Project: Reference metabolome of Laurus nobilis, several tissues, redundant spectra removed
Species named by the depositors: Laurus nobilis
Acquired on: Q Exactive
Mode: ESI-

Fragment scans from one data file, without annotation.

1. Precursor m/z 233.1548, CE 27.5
{"mzs": [59.014, 69.619, 233.155],
 "intensities": [0.8, 2.7, 100.0]}

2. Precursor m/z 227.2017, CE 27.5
{"mzs": [61.039, 69.643, 69.647, 86.052, 227.202],
 "intensities": [0.5, 1.7, 1.0, 0.5, 100.0]}

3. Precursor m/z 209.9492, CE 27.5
{"mzs": [61.988, 209.949],
 "intensities": [100.0, 33.4]}

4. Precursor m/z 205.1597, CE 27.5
{"mzs": [189.129, 205.160],
 "intensities": [1.8, 100.0]}

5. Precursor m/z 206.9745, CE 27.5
{"mzs": [61.988, 206.974],
 "intensities": [100.0, 7.4]}

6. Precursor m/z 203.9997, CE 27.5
{"mzs": [59.014, 61.988],
 "intensities": [6.4, 100.0]}

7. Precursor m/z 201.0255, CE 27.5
{"mzs": [59.014, 157.036, 201.026],
 "intensities": [100.0, 6.1, 15.2]}

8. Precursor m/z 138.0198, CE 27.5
{"mzs": [108.022, 109.025, 138.020],
 "intensities": [77.2, 4.2, 100.0]}

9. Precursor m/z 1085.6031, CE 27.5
{"mzs": [78.959, 96.970, 152.996, 431.220, 432.223],
 "intensities": [79.3, 6.2, 100.0, 63.4, 4.6]}

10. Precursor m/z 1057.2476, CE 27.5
{"mzs": [151.004, 243.030, 255.030, 271.025, 272.030, 299.020, 300.028, 301.034, 314.043, 315.051, 433.078, 434.081, 623.162, 624.164],
 "intensities": [5.5, 12.9, 22.1, 53.2, 4.4, 10.7, 100.0, 19.7, 9.9, 21.9, 90.5, 7.2, 49.1, 5.3]}

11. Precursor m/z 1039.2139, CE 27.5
{"mzs": [151.004, 178.999, 243.029, 255.030, 271.025, 300.027, 301.035, 463.088, 464.091],
 "intensities": [7.9, 4.1, 7.0, 18.1, 38.8, 69.9, 33.4, 100.0, 9.3]}

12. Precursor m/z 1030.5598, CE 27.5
{"mzs": [78.959, 87.910, 116.929, 133.074, 151.004, 253.130, 293.214, 294.216],
 "intensities": [32.7, 30.0, 100.0, 31.2, 27.8, 30.2, 40.1, 50.9]}

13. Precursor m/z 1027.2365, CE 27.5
{"mzs": [151.004, 178.999, 227.035, 229.050, 243.030, 255.030, 271.025, 284.033, 285.040, 300.028, 301.035, 433.078, 434.081, 593.151, 594.155],
 "intensities": [7.0, 4.0, 15.1, 6.1, 6.7, 42.8, 32.3, 37.8, 49.3, 56.2, 30.0, 57.7, 5.0, 100.0, 11.9]}

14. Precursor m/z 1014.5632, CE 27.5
{"mzs": [83.868, 116.928, 358.091, 648.032, 898.948],
 "intensities": [83.5, 98.2, 90.7, 88.5, 100.0]}

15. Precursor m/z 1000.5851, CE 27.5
{"mzs": [102.807, 105.169, 116.563, 229.503, 342.547, 556.156, 943.698],
 "intensities": [68.7, 48.0, 57.6, 100.0, 67.6, 56.3, 59.7]}
